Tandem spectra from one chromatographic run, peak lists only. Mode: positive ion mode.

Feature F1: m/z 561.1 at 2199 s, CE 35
313.1:100%
517.3:1%

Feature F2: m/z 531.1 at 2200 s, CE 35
283.1:100%

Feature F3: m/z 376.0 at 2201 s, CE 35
308.0:100%

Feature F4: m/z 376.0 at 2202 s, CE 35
308.0:100%

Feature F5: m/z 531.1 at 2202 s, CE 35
283.1:100%
487.1:1%

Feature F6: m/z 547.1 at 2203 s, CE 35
299.1:100%

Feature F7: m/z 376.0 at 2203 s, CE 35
308.0:100%

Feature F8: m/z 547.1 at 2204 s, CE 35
299.1:100%

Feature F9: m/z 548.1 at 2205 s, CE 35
300.1:100%
299.2:55%

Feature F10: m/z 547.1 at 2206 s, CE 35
299.1:100%

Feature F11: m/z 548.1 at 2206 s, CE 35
300.1:100%
299.2:55%

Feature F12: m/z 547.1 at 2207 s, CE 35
299.1:100%

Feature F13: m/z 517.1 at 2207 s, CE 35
269.1:100%

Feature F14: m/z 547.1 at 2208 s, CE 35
299.1:100%

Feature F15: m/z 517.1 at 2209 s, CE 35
269.1:100%

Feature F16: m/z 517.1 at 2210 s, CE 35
269.1:100%

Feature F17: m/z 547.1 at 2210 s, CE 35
299.2:100%

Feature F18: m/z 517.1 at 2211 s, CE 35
269.1:100%

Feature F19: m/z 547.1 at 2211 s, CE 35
299.1:100%

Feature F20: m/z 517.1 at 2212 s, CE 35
269.1:100%

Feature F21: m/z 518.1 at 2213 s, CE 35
270.1:100%
269.1:60%

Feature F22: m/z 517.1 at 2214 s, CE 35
269.1:100%

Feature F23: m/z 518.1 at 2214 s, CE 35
270.1:100%
269.2:64%

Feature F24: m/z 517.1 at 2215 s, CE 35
269.1:100%

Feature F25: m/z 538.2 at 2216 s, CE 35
485.0:100%
503.0:40%
297.1:39%
520.8:36%
381.1:27%
339.1:26%
315.1:24%
467.1:20%
363.2:5%
399.1:4%
273.2:4%
449.1:3%
441.2:3%
423.0:2%
179.2:2%
495.4:1%
353.2:1%
494.4:1%
519.0:1%

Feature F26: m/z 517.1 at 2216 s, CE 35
269.1:100%

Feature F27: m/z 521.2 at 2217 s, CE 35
503.3:100%
477.3:60%
485.1:38%
475.2:25%
273.3:23%
271.2:18%
289.0:17%
359.2:16%
339.2:12%
341.2:12%
270.4:11%
272.3:10%
461.3:10%
381.2:9%
357.2:9%
435.3:8%
363.2:7%
489.3:7%
345.2:7%
462.3:7%
392.1:6%
479.0:6%
506.0:6%
512.4:6%
451.1:6%
229.2:6%
353.3:6%
269.0:5%
448.2:5%
315.2:5%
297.2:5%
459.4:5%
395.1:5%
439.2:5%
433.4:4%
285.2:4%

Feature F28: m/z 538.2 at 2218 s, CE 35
485.0:100%
521.0:56%
297.1:49%
339.2:42%
503.0:39%
381.2:37%
315.2:27%
467.0:23%
363.2:8%
520.2:7%
423.2:3%
376.3:3%
399.1:3%
441.1:3%
314.5:2%
273.2:2%
379.2:2%
179.0:2%
353.0:2%
449.3:2%
165.2:1%
517.3:1%
375.3:1%

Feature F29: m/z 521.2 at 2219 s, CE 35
503.3:100%
477.3:88%
485.1:71%
475.2:47%
273.3:35%
369.2:31%
478.1:29%
461.1:27%
435.2:27%
365.2:24%
271.2:23%
339.2:22%
381.1:22%
359.3:19%
343.4:19%
489.3:18%
272.1:18%
357.3:18%
363.1:17%
492.8:17%
433.2:16%
341.3:15%
476.7:14%
493.4:13%
441.9:13%
506.3:13%
291.2:12%
463.2:12%
465.0:11%
289.0:11%
498.3:11%
494.2:11%
329.2:10%
244.8:10%
439.3:10%
317.2:9%

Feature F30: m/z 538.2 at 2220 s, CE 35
485.1:100%
297.1:48%
520.9:43%
339.1:34%
502.9:33%
381.2:32%
467.0:26%
315.1:24%
520.2:8%
363.2:6%
272.9:4%
422.9:3%
399.1:3%
495.3:2%
406.2:2%
514.4:2%
376.3:2%
449.2:2%
494.4:2%
529.5:1%
290.2:1%
478.2:1%
476.3:1%
507.6:1%
165.1:1%
347.6:1%
493.2:1%

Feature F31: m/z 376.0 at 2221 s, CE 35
308.0:100%

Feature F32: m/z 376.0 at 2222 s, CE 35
308.0:100%

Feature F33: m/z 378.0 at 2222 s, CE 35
310.0:100%

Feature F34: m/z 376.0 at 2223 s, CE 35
308.0:100%

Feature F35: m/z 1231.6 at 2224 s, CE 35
1187.5:100%
1213.3:28%
1069.4:13%
1183.3:12%
983.4:11%
819.2:11%
1055.6:9%
873.6:9%
810.3:9%
1033.1:9%
965.5:9%
1094.4:8%
646.4:8%
913.2:7%
944.9:6%
637.0:6%
843.2:6%
1011.6:6%
1201.5:6%
1007.5:6%
1054.2:6%
891.3:6%
832.7:6%
1128.7:6%
1157.7:6%
665.5:6%
1103.0:5%
741.2:5%
1171.7:5%
1150.4:5%
1087.2:5%
853.6:5%
1004.1:5%
845.3:5%
393.1:5%
883.3:5%

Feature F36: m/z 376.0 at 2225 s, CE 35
308.0:100%

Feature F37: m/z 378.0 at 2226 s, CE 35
310.0:100%

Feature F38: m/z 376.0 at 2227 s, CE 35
308.0:100%

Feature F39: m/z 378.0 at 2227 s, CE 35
310.0:100%

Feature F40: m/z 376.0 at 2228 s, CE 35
308.0:100%

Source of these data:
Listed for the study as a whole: Glycyrrhiza glabra, Glycyrrhiza pallidiflora, Glycyrrhiza uralensis
Mass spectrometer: LTQ-FT (Thermo Fisher Scientific)
Run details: tissue: leaf; organism: Glycyrrhiza pallidiflora; isolate: KDRI2022_SE34_GP0001
Data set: Comparison of leaf metabolits among Glycyrrhiza species
